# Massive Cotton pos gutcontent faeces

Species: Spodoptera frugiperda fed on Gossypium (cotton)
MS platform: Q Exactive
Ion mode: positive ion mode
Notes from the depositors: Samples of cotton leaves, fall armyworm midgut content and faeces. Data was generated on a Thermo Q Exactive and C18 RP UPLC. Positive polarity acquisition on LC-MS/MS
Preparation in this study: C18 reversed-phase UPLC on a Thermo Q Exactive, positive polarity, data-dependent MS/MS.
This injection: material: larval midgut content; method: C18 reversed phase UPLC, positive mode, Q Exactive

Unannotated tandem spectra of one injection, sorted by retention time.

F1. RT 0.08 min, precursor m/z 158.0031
125.0029 (100), 106.9925 (69), 111.9688 (55), 97.0082 (18), 102.0919 (13), 78.9977 (11), 95.9740 (10), 129.9794 (8), 70.9426 (7), 139.9635 (6), 158.0030 (5), 88.9530 (3), 54.9477 (3), 63.0028 (3), 57.0707 (2), 116.9767 (1), 140.9999 (1), 85.0652 (1), 90.9121 (1), 105.0448 (1), 116.9723 (1), 76.8727 (1)

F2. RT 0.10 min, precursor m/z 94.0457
71.0298 (100), 62.0246 (37), 80.0353 (2)

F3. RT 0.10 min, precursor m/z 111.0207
88.0049 (100), 97.0102 (18), 78.9997 (11), 79.0185 (4), 56.9655 (4), 83.0611 (4), 70.0133 (3), 93.0705 (3), 55.0549 (3), 83.0499 (3), 69.0706 (2), 55.0186 (2), 98.9621 (1), 67.0550 (1), 80.9415 (1), 96.8806 (1), 100.1066 (1), 103.0214 (1), 69.0455 (1)

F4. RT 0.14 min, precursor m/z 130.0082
97.0083 (100), 78.9977 (36), 120.0240 (27), 130.0082 (7), 68.9528 (6), 102.0224 (6), 102.0137 (5), 88.9532 (5), 125.0030 (5), 88.0761 (3), 60.9873 (3), 74.0971 (3), 86.0186 (2), 64.9233 (2), 57.0708 (2), 108.8471 (2), 120.9461 (2), 81.9079 (2), 112.0067 (2)

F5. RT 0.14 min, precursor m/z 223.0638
149.0236 (100), 223.0641 (50), 177.0550 (32), 199.9969 (21), 207.0322 (15), 176.9809 (12), 209.0124 (8), 176.9727 (6), 204.9287 (5), 181.9030 (4), 128.9510 (3)

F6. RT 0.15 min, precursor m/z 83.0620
56.0503 (100), 72.0287 (51), 61.9592 (23), 63.0234 (20)

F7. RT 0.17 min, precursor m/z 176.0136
125.0029 (100), 106.9925 (78), 158.0031 (57), 176.0136 (19), 97.0082 (11), 78.9977 (9), 148.0186 (3), 130.0171 (2), 116.9767 (2), 134.9616 (2), 111.9687 (2), 130.0083 (2), 63.0028 (1), 139.9629 (1), 95.1107 (1), 120.0241 (1), 128.9509 (1), 70.9006 (1)

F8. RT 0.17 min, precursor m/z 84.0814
84.0815 (100), 56.0503 (72), 72.0286 (45)

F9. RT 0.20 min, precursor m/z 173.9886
128.0196 (100), 148.9773 (89), 130.9668 (68), 150.9729 (36), 110.0091 (27), 120.0240 (16), 150.0144 (16), 100.0248 (15), 89.9404 (14), 113.9641 (13), 146.0300 (11), 151.0177 (11), 86.9934 (10), 82.0145 (9), 133.0075 (8), 131.9747 (8), 150.9622 (8), 107.9507 (7), 139.0755 (7), 123.0232 (6), 72.9378 (6), 132.9989 (6)

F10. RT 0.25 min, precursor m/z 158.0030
125.0029 (100), 106.9925 (62), 111.9689 (38), 97.0082 (20), 78.9977 (10), 129.9793 (8), 102.0919 (6), 70.9425 (5), 139.9633 (5), 158.0033 (4), 95.9740 (4), 88.9530 (2), 63.0029 (2), 54.9477 (2), 60.9872 (1), 95.0499 (1), 116.9723 (1), 95.0863 (1), 127.0071 (1), 113.9639 (1)

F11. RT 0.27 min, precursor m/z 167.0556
84.9604 (100), 167.0556 (19), 102.9708 (11), 149.0451 (9), 125.9866 (5), 143.9970 (3), 151.0243 (2), 107.0861 (2), 120.9812 (2), 121.1015 (1), 149.0235 (1), 149.1327 (1), 143.9671 (1), 149.0963 (1)

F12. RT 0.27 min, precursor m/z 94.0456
71.0299 (100), 62.0246 (30), 80.0351 (4), 82.0145 (1), 53.0192 (1)

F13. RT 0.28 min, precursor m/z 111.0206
88.0049 (100), 97.0100 (17), 78.9997 (11), 55.0550 (2), 83.0608 (2), 56.9654 (2), 79.0186 (2), 93.0704 (2), 70.0132 (2), 83.0496 (1), 69.9944 (1), 69.0453 (1)

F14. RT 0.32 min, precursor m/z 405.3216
169.0348 (100), 151.0243 (44), 405.3219 (32), 135.0295 (4), 387.3126 (4), 171.0143 (3), 216.8988 (3), 324.0663 (2), 171.0308 (1), 95.0711 (1), 152.1791 (1), 57.9714 (1)

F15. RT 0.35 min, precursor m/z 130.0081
97.0082 (100), 78.9977 (31), 120.0240 (27), 130.0082 (10), 68.9527 (6), 102.0134 (6), 102.0224 (4), 88.9531 (4), 125.0028 (2), 70.9803 (2), 88.0763 (2), 106.0757 (2), 52.0584 (2)

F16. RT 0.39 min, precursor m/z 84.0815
84.0814 (100), 56.0502 (94), 72.0285 (45), 75.0460 (16), 60.9637 (15)

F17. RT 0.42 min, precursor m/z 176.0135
125.0029 (100), 106.9925 (88), 158.0031 (59), 176.0135 (20), 97.0082 (13), 78.9977 (9), 111.9687 (3), 130.0169 (3), 116.9766 (3), 157.9743 (2), 60.9873 (2), 147.9698 (2), 139.9633 (1), 90.9484 (1), 134.9617 (1), 148.0184 (1), 145.1793 (1), 153.0141 (1), 129.9788 (1), 79.9813 (1)

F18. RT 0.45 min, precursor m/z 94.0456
71.0298 (100), 62.0246 (40), 80.0351 (5), 82.0144 (4)

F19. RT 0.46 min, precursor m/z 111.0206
88.0049 (100), 97.0101 (17), 78.9996 (15), 79.0186 (3), 87.0046 (3), 83.0608 (3), 56.9655 (3), 55.0549 (2), 60.9241 (2), 63.9702 (2), 79.0679 (2), 64.9280 (1)

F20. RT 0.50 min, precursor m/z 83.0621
56.0503 (100), 72.0285 (41), 76.9935 (22), 61.0751 (19)

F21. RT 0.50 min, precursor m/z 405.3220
169.0348 (100), 151.0244 (49), 405.3219 (36), 135.0293 (4), 387.3108 (3), 171.0140 (3), 153.0033 (2), 155.0193 (2), 137.0084 (2), 339.8280 (2), 305.8053 (2), 223.0270 (1), 175.9122 (1), 165.9565 (1), 364.3784 (1), 206.1737 (1), 87.0694 (1), 202.1414 (1), 113.0373 (1), 57.9084 (1), 102.8508 (1)

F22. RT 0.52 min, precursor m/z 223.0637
149.0236 (100), 223.0638 (44), 177.0549 (42), 199.9962 (20), 176.9802 (9), 207.0324 (8), 204.9282 (8), 209.0114 (5), 185.8430 (4), 187.1485 (4), 204.2150 (4)

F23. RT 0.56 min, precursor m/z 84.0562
84.0563 (100), 56.0503 (13), 72.0286 (6), 55.0160 (3)

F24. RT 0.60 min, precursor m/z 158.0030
125.0029 (100), 106.9924 (71), 111.9688 (59), 97.0082 (18), 129.9792 (13), 78.9977 (11), 139.9635 (8), 95.9740 (6), 70.9425 (6), 158.0031 (4), 88.9529 (4), 54.9477 (3), 102.0917 (2), 57.0706 (2), 84.9604 (1), 72.9581 (1), 134.9875 (1), 128.9333 (1), 101.9480 (1)

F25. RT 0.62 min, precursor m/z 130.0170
97.0082 (100), 78.9977 (33), 120.0240 (30), 68.9529 (7), 102.0136 (7), 130.0171 (6), 102.0225 (5), 88.9531 (5), 60.9872 (4), 88.9821 (3), 106.9921 (3), 88.9910 (3), 107.0015 (2), 84.0122 (2), 74.0607 (2), 67.0154 (2), 93.9211 (2)

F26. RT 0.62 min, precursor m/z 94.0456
71.0298 (100), 62.0246 (30), 80.0351 (2), 53.0191 (2), 82.0145 (2), 64.0668 (2)

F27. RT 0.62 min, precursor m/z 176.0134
125.0029 (100), 106.9925 (92), 158.0031 (60), 176.0137 (24), 97.0081 (13), 78.9977 (10), 130.0170 (4), 116.9766 (3), 111.9687 (3), 130.0084 (2), 157.9748 (2), 122.0196 (2), 148.0186 (2), 84.9602 (2), 129.9796 (2), 152.9979 (2), 139.9634 (2), 90.9484 (1), 60.9873 (1), 63.9065 (1), 144.1659 (1), 116.8924 (1)

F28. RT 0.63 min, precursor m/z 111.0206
88.0049 (100), 97.0101 (22), 78.9996 (11), 79.0186 (6), 83.0610 (5), 56.9655 (3), 69.0454 (2), 83.0498 (2), 70.0132 (2), 63.0851 (2), 77.9992 (2), 106.0044 (2), 69.0706 (2), 53.9488 (2), 51.0692 (2), 57.9678 (1)

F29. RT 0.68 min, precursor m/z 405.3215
169.0349 (100), 151.0245 (45), 405.3221 (40), 135.0295 (8), 387.3121 (5), 171.0316 (3), 171.0145 (3), 137.0087 (3), 130.9740 (2), 153.0406 (2), 241.7670 (2), 79.0829 (2), 262.9795 (1), 65.9312 (1), 78.0623 (1)

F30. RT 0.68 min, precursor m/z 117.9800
72.0814 (100), 95.0165 (85), 58.0658 (83), 76.9335 (80), 59.0737 (79), 94.9911 (57), 85.9859 (47), 97.0512 (42), 102.9754 (39), 77.9185 (38), 114.9567 (35)

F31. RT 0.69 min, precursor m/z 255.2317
213.9228 (100), 231.9335 (26), 183.9124 (19), 236.9387 (14), 169.9330 (9), 55.9352 (8), 255.2319 (7), 195.9121 (7), 201.9229 (4), 81.0704 (4), 185.9283 (3), 95.0861 (2), 69.0706 (2), 121.1016 (2), 203.9386 (2), 165.9018 (1), 83.0863 (1), 97.1018 (1), 109.1018 (1), 219.2115 (1), 123.1170 (1), 67.0550 (1)

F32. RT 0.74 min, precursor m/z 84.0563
84.0562 (100), 56.0502 (14), 80.8792 (3), 67.0548 (3)

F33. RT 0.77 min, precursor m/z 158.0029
125.0029 (100), 106.9925 (70), 111.9688 (54), 97.0082 (21), 78.9977 (13), 129.9793 (12), 95.9740 (9), 139.9634 (8), 70.9426 (7), 158.0032 (4), 102.0918 (4), 88.9529 (4), 54.9477 (3), 63.0027 (2), 95.0494 (2), 146.9821 (2), 116.9722 (1), 84.9603 (1), 53.9398 (1), 130.0173 (1), 57.0705 (1)

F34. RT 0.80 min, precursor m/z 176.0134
125.0029 (100), 106.9925 (93), 158.0031 (62), 176.0136 (22), 97.0082 (12), 78.9977 (11), 116.9766 (4), 130.0081 (4), 111.9688 (3), 139.9632 (3), 130.0170 (2), 148.0187 (2), 122.0196 (2), 157.9738 (2), 141.0910 (1), 112.0067 (1), 86.9739 (1), 134.9870 (1), 63.0028 (1), 145.9700 (1), 109.0608 (1), 147.9691 (1)

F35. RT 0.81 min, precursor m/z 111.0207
88.0049 (100), 97.0102 (17), 78.9997 (12), 79.0185 (4), 83.0610 (3), 55.0187 (3), 56.9657 (2), 89.0068 (2), 83.0500 (2), 84.0450 (2), 67.0843 (2), 55.9981 (2)

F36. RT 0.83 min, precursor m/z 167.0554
84.9604 (100), 167.0556 (18), 102.9707 (10), 149.0452 (9), 125.9865 (5), 143.9970 (5), 151.0244 (2), 120.9813 (2), 107.0860 (2), 149.0964 (1), 121.1015 (1), 149.1327 (1)

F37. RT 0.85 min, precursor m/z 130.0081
97.0081 (100), 78.9977 (40), 120.0239 (35), 102.0136 (7), 125.0029 (6), 68.9529 (5), 130.0083 (5), 88.9532 (5), 107.0013 (4), 60.9873 (3), 74.0973 (3)

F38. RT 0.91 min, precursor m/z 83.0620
56.0502 (100), 72.0286 (33), 55.9453 (26), 54.9940 (25)

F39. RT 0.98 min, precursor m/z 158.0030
125.0028 (100), 106.9925 (72), 111.9688 (56), 97.0081 (17), 129.9792 (12), 78.9978 (11), 95.9740 (9), 139.9634 (9), 70.9424 (6), 158.0031 (5), 54.9476 (3), 88.9530 (3), 102.0918 (3), 72.9581 (2), 116.9768 (2), 63.0028 (2), 57.0706 (2), 152.9981 (1), 84.9601 (1)

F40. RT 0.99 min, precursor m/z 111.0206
88.0048 (100), 97.0101 (15), 78.9996 (13), 79.0185 (7), 69.0454 (4), 55.0549 (3), 55.0185 (3), 56.9655 (3), 83.0499 (3), 101.0254 (3), 93.0703 (2)

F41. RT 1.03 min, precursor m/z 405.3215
169.0349 (100), 151.0243 (44), 405.3216 (36), 135.0296 (5), 387.3121 (4), 216.9030 (3), 171.0139 (3), 153.0035 (2), 155.0191 (2), 202.8816 (2), 167.0551 (2), 177.1511 (1), 200.9434 (1), 70.9328 (1), 51.0331 (1), 169.1744 (1), 173.0038 (1), 102.9927 (1)

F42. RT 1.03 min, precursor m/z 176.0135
125.0029 (100), 106.9924 (85), 158.0031 (56), 176.0137 (25), 97.0082 (14), 78.9977 (9), 130.0171 (3), 130.0080 (3), 111.9687 (3), 116.9768 (3), 147.9691 (2), 148.0187 (2), 134.9617 (2), 139.9637 (1), 85.1003 (1), 50.0782 (1), 53.0312 (1)

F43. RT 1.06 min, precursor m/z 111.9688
89.0026 (100), 70.9426 (24), 98.0077 (18), 79.9972 (14), 70.9803 (8), 70.0659 (8), 111.9687 (5), 85.0565 (5), 88.0442 (5), 102.1378 (5), 76.0705 (4)

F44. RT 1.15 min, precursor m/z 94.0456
71.0298 (100), 62.0245 (38), 80.0350 (4), 67.0298 (3)

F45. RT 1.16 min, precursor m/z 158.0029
125.0029 (100), 106.9924 (72), 111.9688 (50), 97.0082 (16), 78.9977 (13), 129.9793 (12), 95.9740 (9), 139.9635 (8), 70.9424 (7), 63.0028 (4), 158.0031 (3), 102.0918 (3), 88.9529 (3), 54.9476 (2), 134.9866 (2), 116.9474 (1), 113.0599 (1), 85.9418 (1), 123.9894 (1)

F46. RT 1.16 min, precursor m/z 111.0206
88.0049 (100), 97.0100 (17), 78.9996 (16), 79.0185 (4), 56.9656 (4), 70.0133 (3), 69.0706 (3), 83.0612 (3), 83.0497 (3), 101.0256 (2), 106.0048 (2), 69.0456 (2), 55.0188 (2), 57.9674 (2), 86.0584 (2), 53.0146 (2)

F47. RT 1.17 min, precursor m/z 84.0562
84.0563 (100), 56.0501 (12), 58.0173 (4), 64.8865 (3)

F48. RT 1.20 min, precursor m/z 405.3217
169.0349 (100), 151.0244 (41), 405.3218 (34), 171.0142 (4), 387.3112 (3), 135.0299 (2), 153.0403 (2), 341.3351 (2), 128.0927 (1), 108.0731 (1), 104.9660 (1), 153.0037 (1), 85.1215 (1)

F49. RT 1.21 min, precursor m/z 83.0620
56.0502 (100), 72.0285 (73), 50.8280 (36), 52.1535 (34), 59.2450 (30), 76.1777 (30), 69.6513 (29), 79.3742 (29)

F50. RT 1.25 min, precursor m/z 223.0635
149.0235 (100), 223.0638 (58), 199.9972 (30), 177.0549 (21), 204.9281 (19), 176.9805 (17), 207.0324 (16), 209.0111 (7), 205.1946 (6), 121.1013 (6), 188.0021 (6), 66.9826 (6), 77.9747 (6), 57.0649 (6), 151.0189 (5)

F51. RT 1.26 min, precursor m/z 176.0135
125.0028 (100), 106.9924 (90), 158.0031 (68), 176.0136 (22), 97.0082 (11), 78.9978 (9), 130.0174 (4), 116.9770 (4), 111.9690 (3), 148.0189 (3), 101.0873 (2), 130.0081 (2), 147.9695 (2), 100.9491 (2), 109.8446 (2)

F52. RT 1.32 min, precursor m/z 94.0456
71.0298 (100), 62.0246 (34), 80.0351 (4), 82.0145 (3), 67.0296 (1), 90.9223 (1), 58.0339 (1)

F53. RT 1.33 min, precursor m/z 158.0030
125.0029 (100), 106.9924 (68), 111.9688 (53), 97.0082 (20), 129.9793 (14), 78.9976 (10), 139.9634 (7), 95.9740 (7), 70.9424 (5), 158.0032 (5), 54.9476 (3), 88.9530 (3), 102.0918 (2), 152.9975 (1), 72.9581 (1), 134.9571 (1), 60.9872 (1), 134.9874 (1), 88.8809 (1), 97.9713 (1)

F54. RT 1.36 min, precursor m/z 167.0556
84.9604 (100), 167.0556 (18), 102.9708 (10), 149.0452 (8), 125.9866 (5), 143.9970 (4), 120.9812 (2), 151.0244 (2), 107.0860 (1), 148.9760 (1), 149.0963 (1)

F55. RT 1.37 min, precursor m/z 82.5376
71.0298 (100), 62.0245 (52), 55.0550 (6), 72.0321 (3), 67.9494 (3)

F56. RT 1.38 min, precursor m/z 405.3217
169.0349 (100), 151.0243 (36), 405.3219 (33), 171.0140 (3), 387.3101 (3), 135.0297 (3), 153.0396 (3), 153.0032 (2), 140.9419 (1), 196.0831 (1), 263.3197 (1), 75.0268 (1), 128.1061 (1), 70.9542 (1)

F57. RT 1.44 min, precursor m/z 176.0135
125.0028 (100), 106.9924 (89), 158.0031 (61), 176.0135 (24), 97.0082 (14), 78.9976 (6), 130.0172 (5), 116.9768 (3), 130.0079 (3), 148.0188 (2), 111.9687 (2), 139.9637 (2), 147.9693 (2), 157.9740 (2), 97.0548 (2), 138.0728 (1), 114.9944 (1), 90.0004 (1), 109.9997 (1)

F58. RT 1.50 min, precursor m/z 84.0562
84.0563 (100), 56.0503 (11), 72.0286 (5), 70.9089 (4), 62.8844 (3), 67.9526 (3)

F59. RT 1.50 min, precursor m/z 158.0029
125.0028 (100), 106.9924 (65), 111.9688 (43), 97.0081 (18), 78.9977 (10), 129.9792 (9), 70.9424 (7), 139.9635 (6), 95.9739 (6), 54.9478 (3), 88.9533 (3), 158.0035 (3), 102.0920 (2), 84.9605 (2), 63.0029 (2), 113.0599 (1), 107.0218 (1), 88.0764 (1)

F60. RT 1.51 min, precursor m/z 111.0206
88.0048 (100), 78.9996 (16), 97.0101 (14), 79.0186 (6), 56.9656 (4), 69.0454 (3), 106.0042 (3), 83.0611 (2), 55.0685 (2), 87.0046 (2), 97.1304 (2)

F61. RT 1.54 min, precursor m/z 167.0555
84.9603 (100), 167.0556 (15), 102.9708 (11), 149.0451 (8), 125.9865 (4), 143.9970 (3), 120.9812 (2), 151.0246 (1), 107.0861 (1), 121.1014 (1)

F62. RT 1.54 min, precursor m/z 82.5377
71.0298 (100), 62.0245 (31), 55.0550 (4), 80.0349 (4)

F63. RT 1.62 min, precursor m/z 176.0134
125.0029 (100), 106.9924 (84), 158.0031 (57), 176.0136 (26), 97.0082 (14), 78.9977 (10), 116.9768 (4), 130.0171 (4), 130.0082 (3), 122.0196 (3), 111.9688 (3), 148.0185 (3), 147.9693 (2), 84.9604 (2), 134.9872 (2), 129.9789 (1), 60.9059 (1), 139.9631 (1), 63.0029 (1)
